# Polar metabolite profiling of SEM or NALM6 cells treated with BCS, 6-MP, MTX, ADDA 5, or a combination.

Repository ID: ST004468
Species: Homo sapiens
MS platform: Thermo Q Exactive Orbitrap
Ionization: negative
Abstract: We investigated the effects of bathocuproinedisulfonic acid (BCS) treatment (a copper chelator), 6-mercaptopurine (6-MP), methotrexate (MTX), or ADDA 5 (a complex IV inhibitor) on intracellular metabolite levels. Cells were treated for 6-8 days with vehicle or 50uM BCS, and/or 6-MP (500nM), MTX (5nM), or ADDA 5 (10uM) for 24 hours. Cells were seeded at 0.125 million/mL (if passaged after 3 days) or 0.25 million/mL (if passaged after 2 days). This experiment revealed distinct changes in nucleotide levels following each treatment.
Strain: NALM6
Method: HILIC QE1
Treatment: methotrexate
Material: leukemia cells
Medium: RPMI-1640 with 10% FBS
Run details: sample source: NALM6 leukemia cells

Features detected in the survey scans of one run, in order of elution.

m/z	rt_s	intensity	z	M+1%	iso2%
129.020	905	3.2e6	-	-	-
105.019	905	2.7e6	-	-	-
88.004	905	1.0e6	-	-	-
135.030	906	5.6e6	-	-	-
145.014	906	2.8e6	-	-	-
88.988	906	2.2e6	-	-	-
138.020	906	2.1e6	-	-	-
127.004	906	1.7e6	-	-	-
89.025	906	1.0e6	-	-	-
74.025	906	4.5e5	-	-	-
95.980	911	6.0e5	-	-	-
129.019	913	3.0e6	-	-	-
366.971	913	1.7e6	-	-	-
322.981	913	9.1e5	1	13	-
410.989	913	4.4e5	1	14	-
378.989	914	6.3e6	1	15	4
426.955	914	1.8e6	1	16	7
168.984	914	5.8e5	-	-	-
291.009	916	5.7e5	1	14	9
103.004	916	4.5e5	-	-	-
413.959	918	8.2e5	-	-	-
335.008	918	4.7e5	-	-	-
103.004	924	4.8e5	-	-	-
88.988	932	2.1e6	-	-	-
80.965	932	1.1e6	-	-	-
76.970	932	7.0e5	-	-	-
135.030	944	5.3e6	-	-	-
129.019	944	2.9e6	-	-	-
145.014	944	2.6e6	-	-	-
105.019	944	2.5e6	-	-	-
138.020	950	1.9e6	-	-	-
780.963	955	4.3e5	-	-	-
389.978	957	6.5e5	-	-	-
129.020	960	2.9e6	-	-	-
389.476	962	2.0e6	-	-	-
779.960	962	1.1e6	-	-	-
80.965	967	9.7e5	-	-	-
116.929	970	2.0e6	-	-	-
127.004	970	1.5e6	-	-	-
129.020	987	2.5e6	-	-	-
116.929	987	2.0e6	-	-	-
129.020	996	2.4e6	-	-	-
138.020	1003	1.8e6	-	-	-
127.004	1003	1.2e6	-	-	-
425.972	1004	1.7e6	1	14	8
401.960	1005	1.6e6	1	13	7
158.976	1005	6.0e5	-	-	-
408.999	1005	5.2e5	-	-	-
106.996	1008	1.2e6	-	-	-
268.977	1018	4.8e5	1	10	1
129.019	1019	2.5e6	-	-	-
105.019	1019	2.3e6	-	-	-
272.884	1019	6.9e5	-	-	-
80.965	1021	9.6e5	-	-	-
